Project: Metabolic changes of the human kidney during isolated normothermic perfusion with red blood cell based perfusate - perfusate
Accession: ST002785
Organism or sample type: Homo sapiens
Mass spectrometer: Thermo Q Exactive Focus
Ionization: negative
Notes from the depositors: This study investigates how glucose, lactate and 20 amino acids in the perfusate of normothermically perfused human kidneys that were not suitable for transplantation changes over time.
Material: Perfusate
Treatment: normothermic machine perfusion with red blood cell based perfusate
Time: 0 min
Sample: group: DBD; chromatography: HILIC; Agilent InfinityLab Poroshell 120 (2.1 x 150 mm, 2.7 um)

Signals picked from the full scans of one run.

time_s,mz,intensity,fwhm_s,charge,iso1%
90,389.076,1.2e5,4,-,-
90,302.984,1.2e5,2,-,-
90,145.050,1.2e5,2,-,-
90,169.087,1.1e5,6,-,-
90,433.011,1.1e5,3,-,-
90,399.348,1.0e5,2,-,-
90,226.007,9.8e4,7,-,-
90,187.097,9.8e4,3,-,-
90,377.003,8.5e4,2,-,-
90,335.367,8.5e4,2,-,-
90,312.379,8.4e4,2,-,-
90,211.134,8.2e4,9,-,-
90,343.227,8.0e4,1,-,-
90,167.107,7.7e4,5,-,-
90,126.905,7.5e4,22,-,-
90,182.009,7.1e4,21,-,-
90,439.379,7.1e4,3,-,-
90,263.319,6.4e4,3,-,-
90,155.071,6.3e4,9,-,-
90,237.336,6.3e4,1,-,-
90,194.093,6.1e4,76,-,-
90,451.379,5.5e4,2,-,-
90,211.170,5.4e4,2,-,-
90,150.009,5.3e4,4,-,-
90,397.332,5.1e4,7,-,-
90,369.301,5.1e4,3,-,-
90,411.347,4.7e4,3,-,-
90,137.024,4.5e4,8,-,-
90,237.871,3.7e4,4,-,-
90,240.070,3.6e4,4,-,-
90,299.259,2.6e5,2,-,-
90,445.332,2.3e5,2,1,27
90,248.080,2.3e5,2,-,-
90,465.359,2.2e5,2,1,22
90,447.348,2.1e5,2,-,-
90,537.415,2.1e5,2,-,-
90,493.389,1.7e5,2,-,-
90,222.315,1.6e5,1,-,-
90,495.406,1.6e5,2,-,-
90,329.152,1.5e5,2,-,-
